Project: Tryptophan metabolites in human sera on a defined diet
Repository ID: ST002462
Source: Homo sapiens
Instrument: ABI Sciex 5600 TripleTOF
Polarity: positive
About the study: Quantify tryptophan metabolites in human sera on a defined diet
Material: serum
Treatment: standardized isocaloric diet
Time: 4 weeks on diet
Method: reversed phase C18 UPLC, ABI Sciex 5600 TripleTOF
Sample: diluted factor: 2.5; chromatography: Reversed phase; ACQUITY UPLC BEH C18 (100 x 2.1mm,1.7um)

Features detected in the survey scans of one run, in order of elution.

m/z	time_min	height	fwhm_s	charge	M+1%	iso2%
136.075	8.55	5.8e2	21	-	-	-
299.177	8.55	5.0e2	11	-	-	-
341.199	8.55	4.0e2	16	-	-	-
235.196	8.55	3.0e2	16	-	-	-
147.130	8.55	2.8e2	11	-	-	-
130.062	8.55	2.7e2	34	-	-	-
305.193	8.55	2.5e2	14	-	-	-
300.181	8.55	2.5e2	32	-	-	-
131.981	8.55	2.5e2	25	-	-	-
195.159	8.55	2.3e2	41	-	-	-
235.160	8.55	2.2e2	9	-	-	-
119.097	8.55	2.1e2	7	-	-	-
171.014	8.55	1.5e2	21	-	-	-
99.958	8.55	1.4e2	30	-	-	-
133.113	8.55	1.4e2	28	-	-	-
145.969	8.55	1.3e2	28	-	-	-
150.145	8.55	1.1e2	23	-	-	-
138.069	8.55	8.5e1	34	-	-	-
102.100	8.55	8.2e1	32	-	-	-
328.222	8.59	8.3e2	18	-	-	-
69.999	8.59	2.8e2	32	-	-	-
493.362	8.59	2.0e2	11	-	-	-
163.091	8.59	1.4e2	32	-	-	-
165.108	8.59	1.2e2	32	-	-	-
381.327	8.59	8.1e1	25	-	-	-
345.231	8.59	7.3e1	16	-	-	-
173.097	8.63	4.0e2	37	-	-	-
221.140	8.63	3.0e2	39	-	-	-
233.143	8.63	2.5e2	23	-	-	-
383.341	8.63	2.2e2	18	-	-	-
275.158	8.63	1.2e2	23	-	-	-
309.169	8.63	8.8e1	21	-	-	-
135.093	8.66	8.7e2	9	-	-	-
143.120	8.66	8.0e2	21	-	-	-
83.092	8.66	4.7e2	14	-	-	-
233.012	8.66	2.9e2	9	-	-	-
233.059	8.66	1.3e2	14	-	-	-
77.044	8.66	1.2e2	18	-	-	-
215.084	8.70	4.9e2	14	-	-	-
263.157	8.70	2.2e2	30	-	-	-
306.110	8.70	1.3e2	18	-	-	-
155.122	8.74	9.6e2	14	-	-	-
195.121	8.74	9.4e2	14	-	-	-
274.207	8.74	3.3e2	18	-	-	-
209.140	8.74	2.6e2	9	-	-	-
163.128	8.74	2.3e2	30	-	-	-
233.110	8.74	1.1e2	30	-	-	-
126.067	8.74	9.9e1	67	-	-	-
149.110	8.78	4.9e2	9	-	-	-
244.067	8.78	4.2e2	9	-	-	-
167.124	8.78	3.7e2	9	-	-	-
299.177	8.78	3.4e2	12	-	-	-
81.076	8.78	3.3e2	9	-	-	-
283.186	8.78	3.2e2	12	-	-	-
93.077	8.78	2.5e2	14	-	-	-
97.073	8.78	2.4e2	18	-	-	-
318.265	8.78	1.6e2	25	-	-	-
221.106	8.78	1.3e2	16	-	-	-
205.143	8.78	1.1e2	28	-	-	-
189.132	8.82	9.7e2	7	-	-	-
295.188	8.82	8.3e2	11	-	-	-
213.172	8.82	7.8e2	9	-	-	-
272.176	8.82	7.2e2	9	-	-	-
237.136	8.82	4.5e2	18	-	-	-
243.059	8.82	3.6e2	16	-	-	-
139.019	8.82	3.5e2	7	-	-	-
254.174	8.82	3.2e2	30	-	-	-
175.131	8.82	2.3e2	14	-	-	-
143.068	8.82	2.2e2	16	-	-	-
375.284	8.82	2.1e2	16	-	-	-
279.126	8.82	1.9e2	71	-	-	-
336.171	8.82	1.8e2	55	-	-	-
201.134	8.82	1.4e2	23	-	-	-
253.138	8.82	1.1e2	25	-	-	-
309.205	8.82	1.0e2	32	-	-	-
109.074	8.82	6.5e1	16	-	-	-
181.103	8.86	1.4e2	28	-	-	-
399.249	8.86	1.1e2	21	-	-	-
179.089	8.86	8.8e1	18	-	-	-
399.215	8.89	6.2e2	25	-	-	-
293.171	8.89	4.0e2	25	-	-	-
179.125	8.89	2.6e2	18	-	-	-
151.126	8.89	2.3e2	30	-	-	-
271.186	8.89	2.3e2	23	-	-	-
141.006	8.89	1.3e2	18	-	-	-
207.121	8.89	1.2e2	30	-	-	-
223.123	8.89	9.9e1	18	-	-	-
125.997	8.89	8.2e1	21	-	-	-
277.174	8.93	8.3e2	11	-	-	-
169.139	8.93	8.0e2	9	-	-	-
89.947	8.93	7.8e2	23	-	-	-
113.973	8.93	4.7e2	23	-	-	-
195.933	8.93	4.4e2	30	-	-	-
128.963	8.93	4.0e2	23	-	-	-
123.128	8.93	3.8e2	11	-	-	-
149.038	8.93	3.8e2	21	-	-	-
279.191	8.93	3.7e2	16	-	-	-
173.097	8.93	3.6e2	32	-	-	-
136.075	8.93	3.2e2	28	-	-	-
117.970	8.93	3.1e2	18	-	-	-
90.514	8.93	2.7e2	11	-	-	-
155.019	8.93	2.7e2	14	-	-	-
267.188	8.93	2.6e2	25	-	-	-
171.098	8.93	2.3e2	9	-	-	-
305.196	8.93	2.3e2	21	-	-	-
141.105	8.93	2.2e2	25	-	-	-
156.982	8.93	2.2e2	25	-	-	-
111.090	8.93	2.1e2	23	-	-	-
94.973	8.93	2.1e2	21	-	-	-
133.114	8.93	2.0e2	16	-	-	-
241.138	8.93	2.0e2	21	-	-	-
155.098	8.93	1.9e2	11	-	-	-
123.065	8.93	1.9e2	62	-	-	-
129.065	8.93	1.9e2	25	-	-	-
165.108	8.93	1.9e2	11	-	-	-
351.348	8.93	1.7e2	14	-	-	-
265.170	8.93	1.7e2	21	-	-	-
157.982	8.93	1.6e2	25	-	-	-
258.916	8.93	1.5e2	23	-	-	-
85.948	8.93	1.4e2	51	-	-	-
167.088	8.93	1.3e2	30	-	-	-
145.969	8.93	1.3e2	28	-	-	-
113.044	8.93	1.2e2	28	-	-	-
186.241	8.93	1.2e2	18	-	-	-
110.018	8.93	1.1e2	18	-	-	-
172.009	8.93	9.7e1	16	-	-	-
103.965	8.93	9.2e1	30	-	-	-
102.100	8.93	8.8e1	28	-	-	-
275.921	8.93	8.2e1	34	-	-	-
166.065	8.93	6.0e1	30	-	-	-
127.970	8.93	5.9e1	14	-	-	-
124.976	8.97	8.1e2	21	-	-	-
145.944	8.97	6.2e2	18	-	-	-
208.966	8.97	3.3e2	25	-	-	-
114.982	8.97	3.1e2	21	-	-	-
118.097	8.97	3.1e2	32	-	-	-
69.998	8.97	2.8e2	16	-	-	-
371.363	8.97	2.5e2	53	-	-	-
55.937	8.97	2.5e2	16	-	-	-
71.934	8.97	2.4e2	23	-	-	-
187.080	8.97	2.1e2	51	-	-	-
122.975	8.97	1.4e2	53	-	-	-
110.970	8.97	1.3e2	23	-	-	-
140.002	8.97	9.1e1	30	-	-	-
83.946	8.97	8.0e1	62	-	-	-
132.016	8.97	7.4e1	53	-	-	-
102.963	8.97	6.2e1	18	-	-	-
143.048	8.97	5.5e1	21	-	-	-
186.078	9.01	8.9e2	23	-	-	-
117.945	9.01	8.6e2	21	-	-	-
98.969	9.01	8.0e2	21	-	-	-
115.974	9.01	6.4e2	25	-	-	-
335.166	9.01	5.3e2	69	-	-	-
100.965	9.01	4.4e2	21	-	-	-
391.334	9.01	4.2e2	64	-	-	-
151.091	9.01	3.9e2	9	-	-	-
397.330	9.01	3.8e2	7	-	-	-
236.194	9.01	3.6e2	32	-	-	-
419.316	9.01	3.6e2	14	-	-	-
371.149	9.01	3.5e2	14	-	-	-
367.346	9.01	3.4e2	7	-	-	-
99.977	9.01	3.3e2	25	-	-	-
305.191	9.01	3.0e2	16	-	-	-
243.915	9.01	3.0e2	14	-	-	-
241.281	9.01	3.0e2	16	-	-	-
217.883	9.01	2.6e2	11	-	-	-
183.122	9.01	2.4e2	57	-	-	-
136.125	9.01	2.2e2	21	-	-	-
147.132	9.01	2.2e2	14	-	-	-
339.219	9.01	2.1e2	21	-	-	-
413.318	9.01	2.1e2	16	-	-	-
197.104	9.01	2.1e2	9	-	-	-
302.179	9.01	2.0e2	28	-	-	-
369.399	9.01	2.0e2	34	-	-	-
133.943	9.01	1.9e2	14	-	-	-
316.250	9.01	1.8e2	21	-	-	-
129.081	9.01	1.8e2	30	-	-	-
188.074	9.01	1.7e2	23	-	-	-
116.984	9.01	1.7e2	14	-	-	-
127.086	9.01	1.6e2	14	-	-	-
105.079	9.01	1.6e2	25	-	-	-
98.068	9.01	1.5e2	11	-	-	-
370.401	9.01	1.5e2	12	-	-	-
158.019	9.01	1.5e2	18	-	-	-
183.097	9.01	1.4e2	16	-	-	-
99.052	9.01	1.2e2	16	-	-	-
94.073	9.01	1.1e2	25	-	-	-
101.950	9.01	1.1e2	62	-	-	-
177.110	9.01	1.0e2	44	-	-	-
177.074	9.01	1.0e2	28	-	-	-
102.021	9.01	9.7e1	23	-	-	-
86.066	9.01	8.9e1	18	-	-	-
281.206	9.01	8.6e1	48	-	-	-
174.096	9.01	8.5e1	21	-	-	-
135.958	9.01	8.2e1	28	-	-	-
191.956	9.01	8.0e1	11	-	-	-
183.157	9.05	9.0e2	12	-	-	-
157.138	9.05	5.8e2	16	-	-	-
121.112	9.05	4.5e2	9	-	-	-
197.139	9.05	2.9e2	25	-	-	-
